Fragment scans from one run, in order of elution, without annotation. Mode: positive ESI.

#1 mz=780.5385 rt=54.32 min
strong (>30%): 184.071 146.980
medium (5-30%): 597.478 575.497
weak (<5%): 721.470

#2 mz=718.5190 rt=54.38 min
strong (>30%): 184.043 577.647 687.524 186.117 389.330 656.839 189.224 285.234
medium (5-30%): 184.970 643.818

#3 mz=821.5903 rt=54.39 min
strong (>30%): 763.609 184.110 762.624 765.462 639.438 638.602
medium (5-30%): 501.456 636.350 766.699 345.269 385.359 185.083 566.476 342.103 186.945 330.213 538.299 305.072 637.380 269.262 803.668 642.419 481.302 659.740 551.626 491.465 614.573 723.636 707.635 681.400 802.620 662.660 503.377 361.226 627.369
weak (<5%): 746.639

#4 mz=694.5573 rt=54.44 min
strong (>30%): 184.071
medium (5-30%): 185.075 186.075
weak (<5%): 124.998

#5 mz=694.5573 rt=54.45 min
strong (>30%): 183.990 185.007
medium (5-30%): 571.620
weak (<5%): 537.184 186.017 597.431 584.603 411.424 483.535 570.671

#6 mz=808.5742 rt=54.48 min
strong (>30%): 184.023 749.488
medium (5-30%): 625.561 748.646 624.660
weak (<5%): 522.441

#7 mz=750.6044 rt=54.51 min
strong (>30%): 184.071 186.075 185.075
medium (5-30%): 187.079

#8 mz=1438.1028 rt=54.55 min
strong (>30%): 692.625 746.637
medium (5-30%): 760.626 747.618 706.632 929.676 690.661 691.630 1379.156
weak (<5%): 748.716

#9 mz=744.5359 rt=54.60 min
strong (>30%): 603.581 184.005
medium (5-30%): 602.591 601.583 184.964

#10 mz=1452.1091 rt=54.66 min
strong (>30%): 692.604 693.601 759.641 758.648
medium (5-30%): 760.638 773.646 694.621 706.604 942.627 772.696 707.631 1392.190 941.748
weak (<5%): 943.705 1393.251 876.656 746.582

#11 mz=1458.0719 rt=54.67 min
strong (>30%): 766.607 692.711 742.748 716.742
medium (5-30%): 768.728 601.603 780.701 706.761 575.607 690.603 899.722 730.683 765.682 1399.266 741.715 949.643
weak (<5%): 693.689 875.657 715.700 948.734 743.668 717.753

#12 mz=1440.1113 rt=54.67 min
strong (>30%): 693.595 692.622 747.607 746.661
medium (5-30%): 694.608 748.575 761.591 760.615 707.604 930.631 706.595 1380.026 929.646
weak (<5%): 876.729 1381.047 875.660

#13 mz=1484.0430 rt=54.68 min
strong (>30%): 601.551 742.537 692.600 791.620 693.608 790.599
medium (5-30%): 792.631 694.656 707.733 805.680 768.722
weak (<5%): 706.810 1424.071 804.657 974.712 973.752 716.661 806.621 1424.979

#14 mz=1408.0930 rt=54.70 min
strong (>30%): 692.608 716.599
medium (5-30%): 730.709 706.622 899.659 875.717
weak (<5%): 1349.144 717.562 691.770

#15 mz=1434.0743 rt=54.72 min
strong (>30%): 742.629 692.597 716.584 717.556
medium (5-30%): 718.593 756.723 925.666 706.756 743.687 741.957 1374.126 730.620 693.501 1375.184
weak (<5%): 900.653 690.562 758.649

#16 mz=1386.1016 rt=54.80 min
strong (>30%): 693.625 692.671
medium (5-30%): 694.596 707.632 706.671 876.659 708.689 875.683
weak (<5%): 1327.130 1326.015 877.716

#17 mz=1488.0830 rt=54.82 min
strong (>30%): 772.599 716.612 704.596 742.699 784.644 746.575
medium (5-30%): 692.699 730.695 794.683 1429.177 693.658 796.661 967.769 703.706 793.709 795.700 955.766 785.582 758.473 760.653 786.720 798.704 770.686 603.958 968.854 742.051 808.807 1428.253 706.713 718.743 756.704 1129.973
weak (<5%): 1141.917 732.795 771.634 766.851

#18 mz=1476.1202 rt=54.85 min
strong (>30%): 692.653 784.633
medium (5-30%): 798.682 967.793 758.637 706.581 759.708 716.576 717.638 785.650 691.850 1417.148
weak (<5%): 718.581 690.644 760.637

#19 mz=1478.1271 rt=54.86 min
strong (>30%): 692.653 693.635 785.650 784.659
medium (5-30%): 786.648 694.610 799.664 798.673 968.681 706.672 707.615 1418.090 967.743 746.643 718.647
weak (<5%): 1419.221 758.606 876.711 759.650 719.669 969.721 732.675 800.635 760.653

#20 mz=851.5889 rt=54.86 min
strong (>30%): 792.661 534.500 528.400 807.503
medium (5-30%): 835.314 385.142 442.278 606.352 585.026 426.143 713.604

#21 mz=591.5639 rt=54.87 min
strong (>30%): 309.335 265.320 281.272 323.357 291.337
medium (5-30%): 251.277 263.317 267.295 321.204 233.188 307.371 155.178 573.698 207.262 165.133 574.469 141.109 223.278 254.105 135.170 327.370 137.103 290.347 529.478 382.448 339.398 249.311 191.124 177.192
weak (<5%): 467.221 195.078 531.436 266.107 196.215 555.892 121.129

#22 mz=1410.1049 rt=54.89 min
strong (>30%): 692.597 693.603 717.600 718.595 716.604
medium (5-30%): 694.566 706.623 731.606 707.631 730.693 732.613 900.688 875.607 1351.192 901.681 1350.149
weak (<5%): 899.691 876.763

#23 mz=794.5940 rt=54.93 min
strong (>30%): 735.560 184.047
medium (5-30%): 611.542 185.005 653.578 186.011

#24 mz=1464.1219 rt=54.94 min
strong (>30%): 692.596 772.607 746.582 718.614
medium (5-30%): 747.584 717.580 716.596 786.641 955.745 706.604 760.625 1405.097 748.640 732.712 773.561
weak (<5%): 731.671 691.715 929.733 758.616 761.683 875.585 1404.090 730.608

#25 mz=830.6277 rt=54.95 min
strong (>30%): 771.615
medium (5-30%): 184.038 812.962 535.427 506.345 547.556 520.191 383.252 772.702 545.306
weak (<5%): 534.530 533.388 647.578

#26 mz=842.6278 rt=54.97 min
strong (>30%): 657.653 184.051
medium (5-30%): 783.609 490.386 655.831 464.449 782.552 824.736 784.865 799.569 534.875 754.554 701.663 462.500 656.636
weak (<5%): 559.222 422.234 654.484 473.418 825.731 228.940 745.405

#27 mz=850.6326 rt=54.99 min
strong (>30%): 768.718 667.632 833.642 752.725 665.543 806.702 807.570 801.384 184.098 262.220
medium (5-30%): 791.680 520.388 808.400 242.908 682.951 567.358 592.409 832.676 587.680 348.376 566.695 790.703 542.506 322.227 594.159 186.976 167.090 512.550 666.384 610.590 798.737 763.501 276.010 602.287 577.937 582.513

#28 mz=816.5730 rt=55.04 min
strong (>30%): 184.001 757.612
medium (5-30%): 506.386 550.391 789.379 489.364
weak (<5%): 412.111 436.403 463.365 799.487 537.806

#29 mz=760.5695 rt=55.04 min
strong (>30%): 184.076 185.127
medium (5-30%): 186.065 717.524
weak (<5%): 637.585 754.553

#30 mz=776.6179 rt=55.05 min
strong (>30%): 184.071
medium (5-30%): 185.074 186.075
weak (<5%): 124.998 187.079

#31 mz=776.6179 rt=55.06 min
strong (>30%): 184.055 678.737 186.136
medium (5-30%): 733.537 348.248 465.523 185.136 757.076 658.478 717.954 255.105 595.382 638.163 265.205 464.409 327.006 732.401 179.056 591.634 736.374 187.821 555.459 521.865 427.428 154.822 549.566 758.410 432.070 691.309 495.324 693.400
weak (<5%): 688.136 244.022 337.101 166.004 497.880

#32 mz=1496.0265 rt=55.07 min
strong (>30%): 748.588
medium (5-30%): 792.654 364.310 970.797 385.260 747.707 607.662 730.645 975.691 780.764 716.654 718.595 766.699 704.676
weak (<5%): 746.899 738.583 778.653 692.454 776.698

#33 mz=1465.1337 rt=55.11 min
strong (>30%): 693.589 692.566 773.628 719.604 718.602 772.582 747.608 746.603
medium (5-30%): 694.610 774.656 787.647 720.679 748.649 707.576 733.648 761.704 956.728 786.650 1406.174 760.672 1407.188 706.665 929.747 930.717 955.704 732.720
weak (<5%): 788.734 708.702 875.806 901.733

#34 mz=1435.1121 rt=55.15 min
strong (>30%): 718.614
medium (5-30%): 719.606 717.643 732.639 716.589 901.686 720.605
weak (<5%): 1377.133 733.753

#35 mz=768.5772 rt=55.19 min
strong (>30%): 183.990 709.506
medium (5-30%): 185.055 627.692 585.615
weak (<5%): 186.100 527.515 526.386 528.447

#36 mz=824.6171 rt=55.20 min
strong (>30%): 765.864 768.513 528.488 639.624
medium (5-30%): 183.953 704.711 616.864 688.308 634.479 167.987 641.693 701.958 255.069 593.106 710.831 356.002 598.027 565.251 815.232 346.107 697.682 792.859 305.345 560.115 303.807 159.922
weak (<5%): 520.151 380.726 417.889

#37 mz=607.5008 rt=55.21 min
strong (>30%): 279.251
medium (5-30%): 265.226 589.602 309.282 268.251 277.319
weak (<5%): 551.496 149.138 249.237 533.671 183.111 248.304 322.387 261.216 269.278

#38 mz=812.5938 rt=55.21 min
strong (>30%): 184.071
medium (5-30%): 185.075 207.996 186.075
weak (<5%): 124.998

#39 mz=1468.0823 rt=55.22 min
strong (>30%): 719.669 748.627 720.649 718.683 693.747 773.644 721.619 694.664 1109.628 747.628 774.694 749.739 692.615 695.658 746.841
medium (5-30%): 775.652 734.788 772.726 1408.131 931.684 750.667 1212.790 733.578 776.615 722.626 707.677 917.864 1108.602 732.618 1095.827 761.683 877.787 833.665 957.730 735.802 787.590

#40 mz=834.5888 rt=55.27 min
strong (>30%): 184.012
medium (5-30%): 747.655 672.693 654.821 775.570
weak (<5%): 816.630 228.820 642.886 425.269

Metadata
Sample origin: Homo sapiens
Acquired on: LTQ Orbitrap Velos
Extract: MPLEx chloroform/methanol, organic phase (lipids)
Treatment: pandemic H1N1 influenza virus (Cal04)
Time: 12 h
Strain: Calu-3
Material: cultured lung cells, lipid extract
Method: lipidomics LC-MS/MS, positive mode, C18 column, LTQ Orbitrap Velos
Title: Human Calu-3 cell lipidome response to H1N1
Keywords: omics, lipidomics, H7N9
Repository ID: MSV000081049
